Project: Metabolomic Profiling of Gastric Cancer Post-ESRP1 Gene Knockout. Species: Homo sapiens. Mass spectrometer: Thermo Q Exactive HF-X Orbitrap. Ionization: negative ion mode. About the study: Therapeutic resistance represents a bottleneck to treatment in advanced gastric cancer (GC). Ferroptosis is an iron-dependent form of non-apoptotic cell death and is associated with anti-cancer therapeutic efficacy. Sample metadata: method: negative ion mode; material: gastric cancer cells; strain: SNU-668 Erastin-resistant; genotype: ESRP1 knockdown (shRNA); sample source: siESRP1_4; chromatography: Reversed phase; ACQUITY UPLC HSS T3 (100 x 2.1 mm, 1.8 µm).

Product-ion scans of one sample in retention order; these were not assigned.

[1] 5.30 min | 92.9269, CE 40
<pre>
92.9270 / 999
</pre>

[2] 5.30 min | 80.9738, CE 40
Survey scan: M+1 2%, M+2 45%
<pre>
61.0854 / 999
</pre>

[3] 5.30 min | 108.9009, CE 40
<pre>
53.8421 / 589
64.2941 / 820
66.6739 / 644
108.9007 / 999
</pre>

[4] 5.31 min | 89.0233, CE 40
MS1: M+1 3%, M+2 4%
<pre>
71.0128 / 28
80.0505 / 8
87.0075 / 11
89.0233 / 999
</pre>

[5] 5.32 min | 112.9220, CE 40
<pre>
55.0843 / 92
88.1139 / 83
97.9293 / 96
102.9872 / 243
112.9218 / 999
</pre>

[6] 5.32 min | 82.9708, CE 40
<pre>
52.0941 / 824
81.2549 / 999
</pre>

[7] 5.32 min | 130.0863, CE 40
<pre>
86.9924 / 67
102.9882 / 421
130.0863 / 999
</pre>

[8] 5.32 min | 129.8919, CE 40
<pre>
61.9870 / 104
80.1046 / 67
102.9879 / 349
129.8918 / 999
</pre>

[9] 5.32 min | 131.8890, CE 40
<pre>
63.0245 / 58
69.7376 / 63
115.9194 / 135
131.8891 / 999
</pre>

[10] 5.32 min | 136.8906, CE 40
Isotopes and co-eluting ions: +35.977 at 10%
<pre>
61.9870 / 43
94.9300 / 280
110.9249 / 999
136.8905 / 234
</pre>

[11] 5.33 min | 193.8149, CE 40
<pre>
61.9873 / 60
158.8459 / 105
160.8412 / 999
164.9635 / 21
193.8149 / 41
</pre>

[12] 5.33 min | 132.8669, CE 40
<pre>
92.0242 / 105
99.9251 / 116
115.9195 / 89
132.8661 / 999
</pre>

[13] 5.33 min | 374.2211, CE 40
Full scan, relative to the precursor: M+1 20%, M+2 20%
<pre>
52.0597 / 856
53.4506 / 835
172.3754 / 999
374.2247 / 971
</pre>

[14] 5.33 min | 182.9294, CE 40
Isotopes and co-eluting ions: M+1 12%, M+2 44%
<pre>
61.9873 / 999
182.9294 / 556
</pre>

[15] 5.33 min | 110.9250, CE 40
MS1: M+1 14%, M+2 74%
<pre>
64.0545 / 52
110.9250 / 999
</pre>

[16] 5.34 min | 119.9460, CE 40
<pre>
61.9873 / 999
76.9636 / 103
80.1373 / 48
80.1488 / 45
92.9587 / 506
</pre>

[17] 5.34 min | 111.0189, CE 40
<pre>
76.9941 / 162
80.0727 / 155
111.0191 / 999
</pre>

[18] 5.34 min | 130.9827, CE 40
<pre>
102.9875 / 999
115.9199 / 585
</pre>

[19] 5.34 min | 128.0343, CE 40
<pre>
53.7218 / 140
61.9867 / 163
92.4624 / 165
128.0344 / 999
</pre>

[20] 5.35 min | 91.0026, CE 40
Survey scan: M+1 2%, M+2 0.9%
<pre>
90.6445 / 999
</pre>

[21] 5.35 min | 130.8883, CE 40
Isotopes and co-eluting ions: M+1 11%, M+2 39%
<pre>
102.9875 / 24
130.8883 / 999
</pre>

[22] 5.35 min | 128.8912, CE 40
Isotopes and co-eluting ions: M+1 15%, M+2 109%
<pre>
61.9866 / 9
102.9873 / 19
128.8912 / 999
</pre>

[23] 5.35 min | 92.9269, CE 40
<pre>
80.0585 / 31
83.5343 / 35
92.9268 / 999
</pre>

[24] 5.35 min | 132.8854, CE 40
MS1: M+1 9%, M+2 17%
<pre>
92.0243 / 23
99.9239 / 21
104.9848 / 20
115.9192 / 39
132.8858 / 999
</pre>

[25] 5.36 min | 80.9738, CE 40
<pre>
80.1484 / 22
80.9158 / 999
</pre>

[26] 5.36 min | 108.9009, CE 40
<pre>
55.7511 / 891
80.1481 / 797
108.9002 / 999
</pre>

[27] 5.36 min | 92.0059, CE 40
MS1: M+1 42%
<pre>
63.2928 / 999
</pre>

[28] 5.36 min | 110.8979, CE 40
<pre>
110.8982 / 97
110.9247 / 999
111.0194 / 396
</pre>

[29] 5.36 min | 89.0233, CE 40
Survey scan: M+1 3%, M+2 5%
<pre>
71.0131 / 21
83.0662 / 8
87.0076 / 16
89.0233 / 999
</pre>

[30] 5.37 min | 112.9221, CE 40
<pre>
68.9939 / 89
86.9926 / 80
102.9874 / 96
112.9220 / 999
</pre>

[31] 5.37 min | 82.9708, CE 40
<pre>
65.3882 / 999
</pre>

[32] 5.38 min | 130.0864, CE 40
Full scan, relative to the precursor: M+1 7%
<pre>
102.9878 / 387
103.9880 / 83
112.8697 / 68
130.0864 / 999
</pre>

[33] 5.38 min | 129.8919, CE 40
<pre>
61.9872 / 81
102.9874 / 327
129.8915 / 999
</pre>

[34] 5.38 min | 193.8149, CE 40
<pre>
61.9872 / 67
158.8457 / 101
160.8413 / 999
164.9630 / 24
193.8149 / 43
</pre>

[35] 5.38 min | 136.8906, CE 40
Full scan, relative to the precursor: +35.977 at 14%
<pre>
61.9873 / 48
94.9300 / 248
110.9249 / 999
136.8911 / 216
</pre>

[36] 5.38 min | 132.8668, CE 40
<pre>
50.9945 / 43
92.0242 / 90
99.9247 / 57
115.9196 / 109
132.8660 / 999
</pre>

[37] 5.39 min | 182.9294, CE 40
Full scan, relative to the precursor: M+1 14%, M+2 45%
<pre>
61.9873 / 999
182.9294 / 534
</pre>

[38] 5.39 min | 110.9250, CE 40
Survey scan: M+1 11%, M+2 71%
<pre>
98.8740 / 48
110.9249 / 999
</pre>

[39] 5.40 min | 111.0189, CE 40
<pre>
72.0546 / 157
91.9416 / 137
111.0195 / 999
</pre>

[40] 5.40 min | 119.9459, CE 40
<pre>
56.1833 / 48
61.9873 / 999
76.9635 / 98
92.9585 / 577
106.6337 / 53
</pre>

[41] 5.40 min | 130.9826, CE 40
<pre>
102.9883 / 999
103.0012 / 164
115.9202 / 315
</pre>

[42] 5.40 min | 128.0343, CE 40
<pre>
57.1998 / 117
57.3248 / 121
98.0643 / 142
120.5516 / 149
128.0338 / 999
</pre>

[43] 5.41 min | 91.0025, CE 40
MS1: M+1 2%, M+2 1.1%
<pre>
68.9160 / 999
</pre>

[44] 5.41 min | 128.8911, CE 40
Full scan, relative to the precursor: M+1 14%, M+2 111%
<pre>
61.9869 / 12
86.9928 / 7
91.9734 / 7
102.9878 / 20
128.8912 / 999
</pre>

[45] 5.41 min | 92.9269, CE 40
<pre>
55.2942 / 33
58.3432 / 38
59.4100 / 38
81.1148 / 37
92.9270 / 999
</pre>

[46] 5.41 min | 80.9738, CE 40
<pre>
73.7101 / 999
</pre>

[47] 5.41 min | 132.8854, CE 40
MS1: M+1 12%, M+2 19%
<pre>
59.9383 / 17
92.0243 / 34
99.9247 / 28
107.0349 / 18
115.9195 / 25
132.8858 / 999
</pre>

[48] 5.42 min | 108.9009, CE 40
<pre>
108.9005 / 999
</pre>

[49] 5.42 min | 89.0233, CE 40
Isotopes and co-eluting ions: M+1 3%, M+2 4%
<pre>
71.0128 / 27
87.0074 / 23
89.0233 / 999
</pre>

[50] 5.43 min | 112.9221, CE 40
<pre>
68.9944 / 75
72.3460 / 72
76.4434 / 64
83.4344 / 71
102.9872 / 147
112.9222 / 999
</pre>

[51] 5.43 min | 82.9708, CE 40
<pre>
50.2307 / 788
50.9874 / 692
55.3794 / 726
56.3509 / 748
57.9833 / 683
58.2148 / 792
59.8418 / 720
62.7261 / 999
62.8166 / 717
68.2340 / 777
70.8407 / 766
73.2562 / 845
79.4767 / 724
80.1288 / 766
</pre>

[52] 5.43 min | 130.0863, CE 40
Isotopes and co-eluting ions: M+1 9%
<pre>
61.9876 / 77
102.9872 / 368
125.1571 / 78
130.0863 / 999
</pre>

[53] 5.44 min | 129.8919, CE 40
<pre>
61.9871 / 57
102.9882 / 296
129.8919 / 999
</pre>

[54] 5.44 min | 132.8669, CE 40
<pre>
92.0238 / 61
115.9188 / 71
132.8664 / 999
</pre>

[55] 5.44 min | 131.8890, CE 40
<pre>
88.9826 / 51
102.9044 / 58
115.9192 / 65
131.8889 / 999
</pre>

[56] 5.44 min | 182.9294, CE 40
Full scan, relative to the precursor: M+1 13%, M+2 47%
<pre>
61.9873 / 999
182.9294 / 522
</pre>

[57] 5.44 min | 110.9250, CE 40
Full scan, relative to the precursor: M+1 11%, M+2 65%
<pre>
59.0859 / 65
110.9250 / 999
</pre>

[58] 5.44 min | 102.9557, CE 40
<pre>
51.3065 / 456
61.9740 / 444
76.9642 / 564
92.9595 / 999
</pre>

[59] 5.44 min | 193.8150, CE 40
<pre>
61.9873 / 64
158.8460 / 103
160.8413 / 999
164.9637 / 20
193.8151 / 39
</pre>

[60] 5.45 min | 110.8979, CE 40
<pre>
110.8994 / 106
110.9250 / 999
111.0189 / 349
</pre>
